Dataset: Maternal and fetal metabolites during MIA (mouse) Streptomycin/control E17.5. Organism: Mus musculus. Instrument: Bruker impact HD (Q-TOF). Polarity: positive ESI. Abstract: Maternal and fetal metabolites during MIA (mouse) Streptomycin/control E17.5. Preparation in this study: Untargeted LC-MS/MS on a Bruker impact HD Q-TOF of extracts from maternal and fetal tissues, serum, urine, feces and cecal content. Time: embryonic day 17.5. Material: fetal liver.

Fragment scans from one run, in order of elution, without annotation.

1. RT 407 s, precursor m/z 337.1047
{"masses": [337.103, 283.988, 126.024, 234.002, 179.005, 306.052, 313.967, 247.973, 205.961, 217.155, 273.052, 326.068, 335.208, 115.051, 233.149, 234.923, 292.083, 178.072, 197.050, 291.147, 303.109, 167.025, 177.093, 335.099, 266.968, 162.093, 179.138, 204.928, 245.056, 172.944, 246.921, 315.010, 131.004, 182.995, 249.995, 202.974], "heights": [100, 15, 10, 10, 9, 9, 9, 9, 8, 8, 8, 8, 8, 7, 7, 7, 7, 7, 7, 7, 7, 6, 6, 6, 6, 6, 6, 6, 6, 5, 5, 5, 5, 5, 5, 3]}

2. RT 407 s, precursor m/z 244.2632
{"masses": [244.266, 142.941, 207.161, 132.063, 95.048, 145.050, 224.939, 85.101, 83.086, 116.974, 219.957, 221.008, 208.071, 227.073], "heights": [100, 21, 14, 14, 12, 12, 11, 11, 10, 9, 9, 7, 7, 6]}

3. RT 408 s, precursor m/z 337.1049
{"masses": [337.107, 131.002, 296.774, 313.004, 263.988, 289.214, 224.989, 227.024, 129.087, 293.888, 97.063, 169.020, 132.009, 205.045, 335.105, 234.141, 307.945, 334.001, 182.071, 262.917, 272.936, 335.220, 149.020, 298.918, 248.962, 335.033, 214.962, 335.062], "heights": [100, 16, 9, 9, 8, 8, 8, 8, 7, 7, 7, 7, 6, 6, 6, 5, 5, 5, 5, 5, 5, 4, 4, 4, 4, 4, 3, 3]}

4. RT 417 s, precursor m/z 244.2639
{"masses": [244.263, 171.006, 184.956, 238.996, 205.019, 209.049, 188.958, 182.947, 189.055, 241.090, 84.959, 189.078, 142.994, 227.059], "heights": [100, 12, 10, 9, 8, 8, 7, 6, 6, 5, 5, 5, 5, 5]}

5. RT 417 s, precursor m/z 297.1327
{"masses": [133.065, 151.076, 187.159, 279.111, 233.120, 231.103, 83.043, 242.067, 265.064, 162.025, 255.040, 235.027, 241.191, 254.007, 259.165, 194.949, 202.994, 279.197, 134.068, 260.052, 233.763, 257.112], "heights": [100, 16, 13, 11, 10, 9, 9, 9, 8, 7, 7, 7, 7, 7, 7, 7, 6, 6, 5, 5, 3, 3]}

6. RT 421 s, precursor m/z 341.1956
{"masses": [267.122, 285.135, 163.112, 323.183, 149.059, 286.135, 324.186, 268.129, 341.193, 101.061, 147.082, 107.047, 119.069, 164.115, 206.065, 163.083, 109.102, 108.052, 247.758, 287.138, 185.964, 248.200, 290.049, 272.165, 322.994, 121.064, 198.044, 137.083, 325.196, 161.055, 324.135], "heights": [100, 81, 64, 41, 40, 20, 17, 13, 10, 9, 8, 5, 5, 5, 5, 5, 5, 4, 4, 4, 4, 4, 4, 4, 4, 4, 4, 3, 3, 3, 3]}

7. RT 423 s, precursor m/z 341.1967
{"masses": [267.123, 163.111, 323.182, 285.135, 149.062, 268.126, 101.060, 119.075, 286.140, 83.046, 107.048, 341.194, 201.187, 227.995, 320.041, 166.976, 173.126, 179.108, 285.171, 79.056, 85.027, 183.106, 286.112, 323.132, 324.185, 159.084, 247.059, 147.076, 148.088, 214.962, 227.139, 269.009, 339.175, 339.275, 240.975, 311.972], "heights": [100, 46, 42, 31, 30, 17, 14, 13, 12, 10, 9, 8, 7, 7, 7, 7, 7, 6, 6, 6, 6, 5, 5, 5, 5, 5, 5, 5, 5, 5, 5, 5, 5, 5, 5, 4]}

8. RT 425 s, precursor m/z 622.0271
{"masses": [622.030, 540.008, 331.960, 414.957, 287.950, 351.962, 620.369, 245.939, 391.977, 289.937, 297.105, 413.981, 573.560, 170.978, 551.491, 338.115, 455.978, 273.006, 278.870, 126.056, 216.932, 598.973, 434.967, 151.010, 475.994, 477.993, 334.952, 533.199, 247.938, 265.953, 296.187, 337.184, 352.943, 378.293, 249.003, 333.979], "heights": [100, 10, 9, 5, 5, 5, 4, 4, 4, 4, 4, 4, 3, 3, 3, 3, 3, 3, 3, 3, 3, 3, 3, 3, 3, 3, 3, 3, 2, 2, 2, 2, 2, 2, 2, 2]}

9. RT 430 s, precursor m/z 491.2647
{"masses": [491.264, 350.962, 426.989, 417.955, 380.966, 346.882, 369.016, 382.206, 400.039, 219.003, 308.000, 431.208, 480.268, 488.702, 177.033, 339.057, 445.018, 360.127, 489.668, 403.065, 437.194, 248.932, 375.661, 489.146, 184.072, 216.976, 275.103, 425.003, 463.048, 276.063, 345.953, 413.087, 262.818, 482.842, 406.941, 471.188], "heights": [100, 22, 14, 13, 11, 11, 11, 10, 10, 9, 9, 9, 9, 9, 9, 9, 9, 9, 9, 8, 8, 8, 8, 8, 8, 8, 8, 8, 8, 7, 7, 7, 7, 7, 7, 7]}

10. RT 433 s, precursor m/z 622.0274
{"masses": [622.029, 606.390, 426.322, 619.402, 540.003, 588.372, 607.397, 408.305, 427.327, 415.966, 276.271, 85.028, 477.993, 558.009, 475.996, 287.942, 444.340, 579.529, 398.997, 148.004, 516.983, 282.274, 396.316, 557.315, 251.911, 227.923, 393.966, 86.031, 541.012, 567.195, 154.935, 228.919, 271.966, 119.044, 507.355, 620.315], "heights": [100, 15, 9, 7, 6, 6, 6, 5, 5, 5, 4, 4, 4, 4, 4, 3, 3, 3, 3, 3, 3, 3, 3, 3, 2, 2, 2, 2, 2, 2, 2, 2, 2, 2, 2, 2]}

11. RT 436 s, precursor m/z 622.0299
{"masses": [622.028, 540.010, 437.204, 558.009, 607.389, 475.994, 426.323, 282.276, 264.268, 588.365, 457.970, 445.324, 558.488, 606.386, 246.923, 336.944, 247.932, 334.939, 444.328, 283.285, 351.954, 620.404, 435.987, 392.196, 425.951, 573.031, 254.930, 602.029, 229.920, 267.935, 274.926, 415.210, 438.201, 473.079, 121.099, 413.983], "heights": [100, 8, 7, 6, 6, 6, 6, 5, 5, 5, 4, 4, 4, 4, 4, 4, 3, 3, 3, 3, 3, 3, 3, 3, 3, 3, 3, 3, 3, 3, 3, 3, 3, 3, 3, 3]}

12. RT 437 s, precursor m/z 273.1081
{"masses": [206.069, 148.039, 245.096, 119.085, 135.078, 139.033, 236.092, 254.099, 178.058, 273.107, 227.087, 245.059, 269.065, 156.043, 214.068, 225.018, 221.033, 133.106, 133.063, 203.014, 245.306, 157.051, 267.006, 151.033, 105.065, 255.016, 120.088, 146.994, 154.043, 161.096, 206.162, 243.032, 264.993, 140.034, 169.056, 172.054], "heights": [100, 71, 63, 58, 54, 50, 49, 49, 47, 35, 28, 23, 20, 20, 18, 18, 18, 16, 15, 14, 13, 13, 12, 11, 11, 11, 11, 11, 11, 10, 10, 10, 10, 10, 10, 9]}

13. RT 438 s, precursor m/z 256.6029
{"masses": [135.081, 245.095, 178.054, 186.062, 225.010, 150.996, 236.084, 83.088, 188.994, 138.089, 199.064, 206.997, 233.096, 190.964, 126.976, 162.966, 209.029, 254.104, 141.116, 228.997, 247.030, 98.103, 136.080, 200.978, 118.077, 160.002, 227.059, 107.088, 133.065, 153.087, 233.000, 193.121, 243.068, 119.085, 171.140, 179.019], "heights": [100, 59, 18, 17, 17, 15, 15, 14, 14, 13, 12, 12, 12, 11, 11, 11, 11, 11, 10, 10, 10, 9, 9, 9, 9, 9, 8, 8, 8, 8, 7, 7, 7, 5, 5, 5]}

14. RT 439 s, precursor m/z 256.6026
{"masses": [135.080, 178.059, 236.086, 225.025, 254.098, 207.014, 119.084, 199.073, 169.059, 237.090, 209.025, 245.094, 85.088, 172.066, 144.982, 91.056, 133.060, 162.966, 128.062, 227.092, 185.095, 107.088, 164.970, 136.081, 246.082, 119.972, 149.016, 154.993, 179.093, 163.970, 203.026, 87.081, 221.231, 140.959, 255.081, 191.964], "heights": [100, 35, 27, 26, 24, 18, 15, 14, 13, 12, 12, 11, 11, 11, 11, 10, 10, 10, 9, 9, 9, 9, 8, 8, 8, 7, 7, 7, 7, 7, 7, 6, 6, 6, 6, 5]}

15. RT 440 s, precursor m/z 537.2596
{"masses": [123.055, 119.086, 415.212, 281.135, 135.081, 416.215, 120.088, 136.084, 124.059, 133.063, 295.119, 107.084, 83.048, 454.663], "heights": [100, 82, 68, 24, 19, 14, 11, 6, 5, 4, 4, 4, 3, 3]}

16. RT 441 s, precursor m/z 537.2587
{"masses": [123.054, 415.210, 119.085, 135.080, 416.214, 281.141, 129.055, 437.200, 136.084, 378.830, 147.067, 369.272, 91.035, 537.255, 314.153, 94.066, 221.973, 282.153, 295.988, 81.060, 269.068, 390.964, 534.354, 147.045, 442.076, 153.033, 397.195, 467.471, 534.404, 120.083, 417.207, 124.042, 128.042, 148.071, 230.078, 263.142], "heights": [100, 93, 63, 46, 30, 28, 13, 9, 7, 7, 6, 6, 6, 5, 5, 5, 5, 4, 4, 4, 4, 4, 4, 4, 4, 4, 4, 4, 4, 4, 4, 3, 3, 3, 3, 3]}

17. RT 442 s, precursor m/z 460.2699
{"masses": [415.212, 119.084, 460.265, 416.218, 281.136, 135.079, 91.053, 252.983, 341.077, 367.158, 300.081, 321.013, 171.029, 319.994, 378.015, 276.961, 369.201, 120.089, 266.080, 404.040, 108.972, 458.251, 135.055, 136.988, 205.102, 247.049, 322.959, 439.351, 97.026, 130.998, 136.065, 188.115, 282.146, 350.992, 414.325, 117.067], "heights": [100, 97, 59, 27, 24, 23, 14, 9, 9, 9, 8, 8, 8, 8, 8, 7, 7, 7, 7, 7, 7, 7, 6, 6, 6, 6, 6, 6, 6, 6, 6, 6, 6, 6, 6, 6]}

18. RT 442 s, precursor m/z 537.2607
{"masses": [123.055, 415.213, 119.084, 281.140, 135.079, 534.399, 129.055, 416.227, 381.047, 495.012, 385.299, 308.085, 397.037, 104.103, 179.053, 120.098, 283.100, 337.966, 347.000, 385.067, 150.109, 87.044, 300.927, 274.075, 408.236, 91.056, 224.964, 346.900, 490.246, 126.086, 184.075, 245.960, 258.145, 267.050, 278.931, 282.147], "heights": [100, 79, 78, 21, 16, 13, 10, 9, 9, 8, 8, 8, 7, 7, 6, 6, 6, 6, 6, 6, 6, 6, 6, 5, 5, 5, 5, 5, 5, 5, 5, 5, 5, 5, 5, 5]}

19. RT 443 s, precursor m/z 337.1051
{"masses": [337.106, 312.778, 320.304, 175.008, 334.028, 335.222, 225.000, 166.907, 313.008, 126.107, 192.888, 312.981, 129.054, 167.019, 170.019, 172.980, 245.025, 308.889, 223.157, 247.056, 130.890, 335.124, 321.012, 324.203, 258.876], "heights": [100, 13, 13, 12, 12, 12, 10, 10, 10, 9, 9, 9, 8, 8, 8, 8, 8, 8, 8, 7, 6, 6, 6, 6, 5]}

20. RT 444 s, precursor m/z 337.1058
{"masses": [337.105, 149.004, 335.212, 252.137, 176.081, 259.120, 309.871, 209.223, 273.100, 267.000, 270.956, 245.077, 215.024, 315.046, 105.064, 216.121, 90.974, 266.955, 314.833, 80.947, 244.902, 303.235, 315.135], "heights": [100, 11, 9, 8, 7, 7, 7, 6, 6, 6, 6, 6, 6, 6, 5, 5, 5, 5, 5, 4, 4, 4, 4]}

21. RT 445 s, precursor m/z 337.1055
{"masses": [337.103, 263.831, 335.159, 329.655, 215.149, 335.266, 202.049, 261.006, 261.942, 262.032, 310.092, 292.267, 105.067, 149.010, 154.982, 176.010, 241.003, 167.084, 192.065, 171.095, 222.150, 286.883, 163.153, 262.064, 243.091, 300.969], "heights": [100, 16, 16, 15, 14, 14, 14, 13, 12, 12, 12, 11, 11, 11, 11, 11, 11, 10, 10, 10, 9, 9, 8, 8, 6, 5]}

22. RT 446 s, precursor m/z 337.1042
{"masses": [337.104, 335.239, 302.976, 103.013, 107.084, 212.964, 335.316, 134.994, 131.086, 158.960, 149.017, 239.038, 312.087, 221.155, 249.126, 279.072, 311.075, 265.920, 310.028, 123.079, 165.022, 189.005, 136.075], "heights": [100, 16, 12, 10, 9, 9, 8, 8, 7, 7, 7, 7, 7, 6, 6, 6, 6, 6, 6, 5, 4, 4, 4]}

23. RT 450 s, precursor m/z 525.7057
{"masses": [525.706, 516.697, 517.198, 190.961, 367.202, 258.000, 521.195, 279.976, 264.812, 184.073, 207.065, 454.399, 507.737, 136.935, 444.087, 445.186, 166.979, 237.977, 446.154, 503.187, 523.245, 140.995, 226.987, 444.691, 489.428, 492.250, 377.031, 426.523, 466.918, 161.095, 191.076, 234.003, 240.001, 287.995, 387.090, 398.978], "heights": [100, 34, 25, 19, 17, 15, 14, 14, 13, 13, 12, 12, 12, 12, 12, 11, 11, 11, 11, 11, 11, 11, 11, 11, 11, 11, 10, 10, 10, 10, 10, 10, 10, 10, 10, 10]}

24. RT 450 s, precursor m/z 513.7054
{"masses": [513.700, 184.074, 504.700, 497.195, 250.112, 136.932, 423.684, 358.893, 471.014, 372.744, 227.993, 135.085, 154.933, 343.195, 206.106, 276.988, 190.965, 274.001, 424.147, 465.240, 467.151, 145.055, 172.954, 369.230, 423.172, 408.154, 493.064, 512.051, 325.265, 387.086, 86.060, 219.009, 358.986, 212.232, 318.929, 424.235], "heights": [100, 41, 30, 24, 17, 15, 14, 14, 14, 14, 13, 12, 12, 12, 12, 12, 12, 12, 12, 12, 12, 11, 11, 11, 11, 10, 10, 10, 10, 10, 10, 10, 10, 9, 9, 9]}

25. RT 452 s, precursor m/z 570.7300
{"masses": [570.725, 313.276, 127.046, 534.251, 311.249, 166.063, 340.860, 279.929, 368.818, 527.700, 490.201, 490.707, 178.070, 405.956, 524.971, 441.115, 182.998, 192.961, 219.020, 247.939, 221.232, 319.092, 367.126, 214.952, 240.005, 489.693, 104.101, 272.964, 526.208, 552.730, 325.059, 528.902, 530.932, 277.066, 280.972, 450.114], "heights": [100, 22, 21, 19, 17, 17, 17, 15, 15, 14, 13, 13, 13, 13, 13, 13, 12, 12, 12, 12, 12, 12, 12, 11, 11, 11, 11, 11, 11, 11, 10, 10, 10, 10, 10, 10]}

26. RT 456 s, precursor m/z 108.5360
{"masses": [105.034, 96.101, 86.000], "heights": [100, 73, 42]}

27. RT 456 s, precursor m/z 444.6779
{"masses": [444.680, 435.678, 95.086, 172.952, 206.103, 414.673, 228.978, 367.195, 350.147, 269.114, 358.168, 258.006, 188.080, 197.989, 247.007, 311.094, 210.991, 332.138, 316.110, 370.170, 122.059, 118.915, 288.996, 428.129, 135.083, 149.059, 239.097, 261.087, 335.038, 357.097, 396.110, 216.994, 260.870, 276.960, 119.084, 382.008], "heights": [100, 12, 11, 11, 11, 10, 7, 6, 6, 6, 6, 5, 5, 5, 5, 4, 4, 4, 4, 4, 4, 4, 4, 4, 3, 3, 3, 3, 3, 3, 3, 3, 3, 3, 3, 3]}

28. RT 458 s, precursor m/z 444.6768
{"masses": [444.678, 435.672, 188.094, 436.174, 368.199, 86.059, 133.101, 306.010, 128.063, 149.130, 305.140, 369.074, 165.158, 360.089, 430.527, 239.993, 116.122, 177.014, 158.106, 252.977, 367.189, 184.079, 271.006, 346.349, 414.673, 322.134, 361.072, 427.123, 136.932, 161.969, 175.142, 205.120, 368.077, 197.990, 235.102, 363.651], "heights": [100, 28, 15, 10, 10, 9, 9, 8, 8, 8, 8, 8, 7, 7, 7, 7, 7, 7, 7, 7, 7, 6, 6, 6, 6, 6, 6, 6, 6, 6, 6, 6, 6, 6, 6, 6]}

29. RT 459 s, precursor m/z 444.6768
{"masses": [444.678, 337.217, 136.932, 435.674, 121.101, 215.182, 306.004, 386.167, 228.980, 147.117, 154.939, 350.140, 258.015, 188.095, 209.999, 437.673, 240.003, 316.127, 104.076, 436.178, 315.016, 190.961, 307.286, 185.090, 226.270, 306.087, 158.998, 163.002, 304.138, 380.047, 145.037, 240.991, 325.275, 385.211, 415.086, 103.036], "heights": [100, 18, 16, 14, 13, 13, 13, 13, 12, 12, 12, 12, 12, 11, 11, 11, 10, 10, 10, 10, 9, 9, 9, 9, 9, 9, 8, 8, 8, 8, 8, 7, 7, 7, 7, 7]}

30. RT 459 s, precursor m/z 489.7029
{"masses": [489.702, 184.072, 313.273, 480.708, 471.688, 467.218, 481.201, 124.995, 408.666, 296.013, 418.686, 445.173, 449.198, 282.002, 294.010, 399.678, 444.672, 410.698, 140.071, 258.011, 400.181, 447.000, 345.112, 450.179, 306.898, 313.215, 149.012, 239.992, 268.244, 341.091, 396.294, 433.840, 456.682, 457.194, 83.085, 409.187], "heights": [100, 64, 48, 26, 21, 14, 14, 13, 13, 12, 12, 12, 12, 11, 11, 11, 11, 10, 9, 9, 9, 9, 9, 9, 8, 8, 8, 8, 8, 8, 8, 8, 8, 8, 8, 8]}

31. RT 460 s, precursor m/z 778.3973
{"masses": [313.273, 778.398, 314.281, 760.387, 184.074, 466.131, 220.036, 742.378, 286.071, 152.073, 532.301, 221.038, 562.304, 86.095, 743.380, 761.394, 257.255, 268.062, 315.281, 533.311, 122.066, 239.234, 206.103], "heights": [100, 57, 21, 14, 12, 9, 9, 7, 7, 6, 5, 5, 5, 5, 4, 4, 4, 4, 4, 4, 3, 3, 3]}

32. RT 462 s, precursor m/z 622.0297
{"masses": [622.031, 361.277, 539.993, 475.994, 557.996, 245.939, 287.946, 619.298, 558.030, 414.977, 184.075, 291.936, 575.067, 245.231, 619.431, 243.941, 393.975, 491.243, 540.036, 241.186, 274.919, 276.218, 404.843, 575.130, 611.026, 131.090, 225.016, 445.347, 470.467, 140.067, 235.106, 265.945, 413.039, 361.236, 371.984, 428.066], "heights": [100, 21, 9, 7, 6, 6, 5, 5, 5, 4, 4, 4, 4, 4, 4, 3, 3, 3, 3, 3, 3, 3, 3, 3, 3, 3, 3, 3, 3, 3, 3, 3, 3, 3, 3, 3]}

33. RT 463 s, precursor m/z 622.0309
{"masses": [622.030, 361.277, 540.013, 243.943, 475.999, 457.985, 247.917, 385.896, 285.945, 351.958, 483.021, 245.906, 541.148, 116.001, 362.281, 221.941, 274.933, 531.110, 187.974, 288.936, 339.934, 249.901, 309.958, 411.977, 607.969, 122.980, 337.099, 338.406, 564.321, 119.084, 145.997, 371.963, 497.993, 523.014, 155.013, 270.002], "heights": [100, 29, 14, 8, 7, 5, 5, 4, 4, 4, 4, 4, 4, 4, 4, 3, 3, 3, 3, 3, 3, 3, 3, 3, 3, 3, 3, 3, 3, 3, 3, 3, 3, 3, 3, 3]}

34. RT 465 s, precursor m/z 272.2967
{"masses": [272.299, 193.111, 127.039, 241.154, 193.001, 254.004, 254.280, 256.008, 178.065, 148.941], "heights": [100, 11, 11, 10, 9, 9, 9, 9, 8, 5]}

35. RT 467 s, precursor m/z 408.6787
{"masses": [408.680, 210.966, 172.951, 188.091, 86.059, 136.931, 154.942, 239.999, 104.070, 328.816, 261.080, 145.051, 313.285, 350.145, 140.075, 359.172, 362.660, 228.976, 400.677, 368.058, 400.170, 104.037, 258.041, 124.076, 181.996, 109.104, 166.983, 258.011, 295.014, 85.028, 315.283, 389.226, 265.262, 362.029, 127.039, 333.115], "heights": [100, 7, 7, 6, 6, 6, 6, 5, 5, 5, 4, 4, 4, 4, 3, 3, 3, 3, 3, 3, 3, 3, 3, 3, 3, 3, 3, 3, 3, 2, 2, 2, 2, 2, 2, 2]}

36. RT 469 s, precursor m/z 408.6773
{"masses": [408.677, 399.670, 104.070, 154.946, 258.005, 188.094, 136.934, 310.140, 368.158, 221.984, 313.277, 400.177, 210.968, 327.658, 284.081, 246.979, 274.226, 314.030, 350.143, 232.925, 264.003, 300.110, 364.166, 172.947, 309.982, 391.174, 277.105, 363.653, 315.099, 328.155, 391.663, 87.063, 151.014, 172.001, 184.070, 299.105], "heights": [100, 29, 9, 9, 8, 8, 7, 7, 7, 7, 7, 6, 5, 5, 5, 4, 4, 4, 4, 4, 4, 4, 4, 4, 4, 4, 3, 3, 3, 3, 3, 3, 3, 3, 3, 3]}

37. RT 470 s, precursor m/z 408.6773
{"masses": [408.676, 399.674, 239.996, 188.091, 227.993, 210.966, 154.941, 136.933, 175.039, 319.655, 246.013, 312.057, 333.100, 172.953, 338.045, 85.102, 142.017, 294.001, 306.006, 192.972, 283.013, 302.252, 104.079, 144.086, 139.020, 224.969, 239.230, 400.163, 152.069, 233.994, 257.994, 85.015, 225.167, 314.024, 316.989, 357.150], "heights": [100, 31, 14, 13, 13, 12, 11, 10, 8, 8, 8, 7, 7, 7, 7, 7, 7, 7, 7, 6, 6, 6, 6, 6, 6, 6, 6, 6, 5, 5, 5, 5, 5, 5, 5, 5]}

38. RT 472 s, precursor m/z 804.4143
{"masses": [339.289, 804.409, 220.037, 558.311, 340.285, 786.400, 184.074, 768.400, 624.382, 160.099, 185.080, 134.060, 417.332, 250.041, 544.818, 430.104, 633.694, 540.323, 666.177, 136.058, 339.237, 577.091, 767.034, 480.301, 195.173, 270.863, 466.125, 518.264, 710.756, 800.372, 188.094, 207.109, 183.052, 268.059, 294.074, 84.045], "heights": [100, 65, 17, 13, 11, 10, 9, 7, 6, 6, 6, 6, 6, 6, 6, 5, 5, 5, 5, 5, 5, 5, 5, 5, 4, 4, 4, 4, 4, 4, 4, 4, 4, 4, 4, 4]}

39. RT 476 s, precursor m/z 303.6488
{"masses": [154.944, 136.931, 284.294, 240.102, 241.100, 184.075, 190.957, 255.996, 107.087, 129.948, 265.110, 284.941, 252.096, 274.233, 301.155, 273.110, 118.923, 215.050, 261.026, 147.107, 246.986, 258.096, 83.085, 88.038, 163.147, 199.141, 222.075, 162.024, 203.077, 109.098, 198.227, 251.187, 256.185, 256.215], "heights": [100, 97, 89, 84, 69, 68, 63, 63, 61, 56, 56, 56, 52, 52, 50, 47, 42, 42, 42, 40, 40, 39, 37, 37, 37, 37, 37, 35, 35, 34, 34, 34, 34, 34]}

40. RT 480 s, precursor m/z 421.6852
{"masses": [421.682, 412.671, 314.027, 85.027, 189.098, 228.978, 210.970, 404.174, 172.958, 287.084, 403.672, 350.151, 160.043, 330.123, 79.054, 348.026, 149.135, 123.119, 289.156, 413.178, 151.917, 163.018, 322.652, 343.222, 152.071, 239.990, 359.305, 391.468, 118.081, 97.100, 258.118, 283.259, 294.010], "heights": [100, 19, 15, 13, 12, 12, 11, 10, 9, 8, 8, 8, 8, 8, 7, 7, 6, 6, 6, 6, 6, 6, 6, 6, 6, 6, 6, 6, 5, 5, 5, 5, 5]}
